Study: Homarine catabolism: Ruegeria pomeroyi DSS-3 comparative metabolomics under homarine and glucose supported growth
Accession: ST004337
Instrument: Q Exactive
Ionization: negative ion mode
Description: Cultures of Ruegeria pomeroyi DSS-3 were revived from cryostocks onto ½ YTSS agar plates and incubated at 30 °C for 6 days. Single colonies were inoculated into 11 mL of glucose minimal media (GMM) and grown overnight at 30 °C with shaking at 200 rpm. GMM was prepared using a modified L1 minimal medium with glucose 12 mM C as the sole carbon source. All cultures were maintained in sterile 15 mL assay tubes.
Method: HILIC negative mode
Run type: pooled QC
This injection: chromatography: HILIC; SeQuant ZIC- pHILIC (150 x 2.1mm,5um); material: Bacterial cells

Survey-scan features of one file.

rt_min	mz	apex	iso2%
24.18	137.054	2.5e5	-
24.18	162.041	1.1e5	-
24.18	142.050	8.8e4	-
24.18	226.073	8.6e4	-
24.18	276.074	8.4e4	-
24.18	227.057	7.6e4	-
24.18	75.993	6.9e4	-
24.18	180.957	6.6e4	-
24.18	114.055	6.1e4	-
24.20	142.040	1.3e5	-
24.20	64.018	1.0e5	-
24.20	170.046	5.8e4	-
24.22	189.041	1.9e5	-
24.22	156.029	7.5e4	-
24.22	230.104	6.9e4	-
24.22	200.094	6.3e4	-
24.23	106.016	1.6e5	-
24.23	122.043	1.5e5	-
24.23	115.029	1.3e5	-
24.23	179.045	1.2e5	-
24.23	158.046	1.2e5	-
24.23	201.041	7.5e4	-
24.23	122.071	6.8e4	-
24.25	145.040	1.0e5	-
24.25	166.054	1.0e5	-
24.26	61.017	2.4e5	-
24.26	61.009	1.3e5	-
24.26	185.046	1.3e5	-
24.26	124.998	1.1e5	-
24.26	172.970	1.1e5	-
24.26	162.959	7.2e4	-
24.26	123.945	6.6e4	-
24.26	171.138	6.2e4	-
24.28	64.005	9.5e4	-
24.28	110.011	6.6e4	-
24.28	152.082	6.6e4	-
24.29	124.014	3.2e5	-
24.29	117.020	2.2e5	-
24.29	80.024	1.3e5	-
24.29	178.025	1.2e5	-
24.29	125.071	1.2e5	-
24.29	84.044	1.1e5	-
24.29	67.001	8.6e4	-
24.29	136.039	8.5e4	-
24.29	264.074	8.0e4	-
24.29	82.048	6.5e4	-
24.31	107.043	3.8e5	-
24.31	165.041	3.2e5	-
24.31	123.030	2.3e5	-
24.31	122.024	2.3e5	-
24.31	181.072	2.1e5	-
24.31	157.061	2.0e5	-
24.31	115.003	1.2e5	-
24.31	163.025	1.1e5	-
24.31	226.811	1.0e5	-
24.31	81.008	9.6e4	-
24.31	95.060	9.6e4	-
24.31	179.065	9.1e4	-
24.31	112.059	6.6e4	-
24.31	204.077	6.5e4	-
24.31	162.049	6.3e4	-
24.31	228.070	6.1e4	-
24.31	199.073	5.8e4	-
24.32	209.068	2.8e5	-
24.32	92.032	2.3e5	-
24.32	165.066	1.2e5	-
24.32	137.071	8.0e4	-
24.32	215.068	6.5e4	-
24.34	77.013	1.5e5	-
24.34	119.035	1.4e5	-
24.34	106.016	1.2e5	-
24.34	250.094	8.3e4	-
24.34	260.079	7.5e4	-
24.34	200.067	7.5e4	-
24.34	208.036	7.0e4	-
24.36	214.081	1.1e5	-
24.36	124.027	8.8e4	-
24.37	183.052	1.2e5	-
24.37	152.034	1.1e5	-
24.37	113.023	1.0e5	-
24.37	194.068	8.6e4	-
24.39	121.028	1.6e5	-
24.39	61.036	1.4e5	-
24.39	308.100	5.9e4	-
24.39	177.030	5.5e4	-
24.40	196.072	1.9e5	-
24.42	89.023	2.2e5	-
24.42	90.018	1.9e5	-
24.42	61.017	1.7e5	-
24.42	203.093	1.3e5	-
24.42	195.088	1.0e5	-
24.42	173.056	1.0e5	-
24.42	172.072	6.9e4	-
24.42	192.052	5.8e4	-
24.42	123.066	5.8e4	-
24.43	84.989	1.2e5	-
24.43	156.907	8.2e4	-
24.43	126.055	6.6e4	-
24.45	61.001	3.0e5	-
24.45	71.013	2.7e5	-
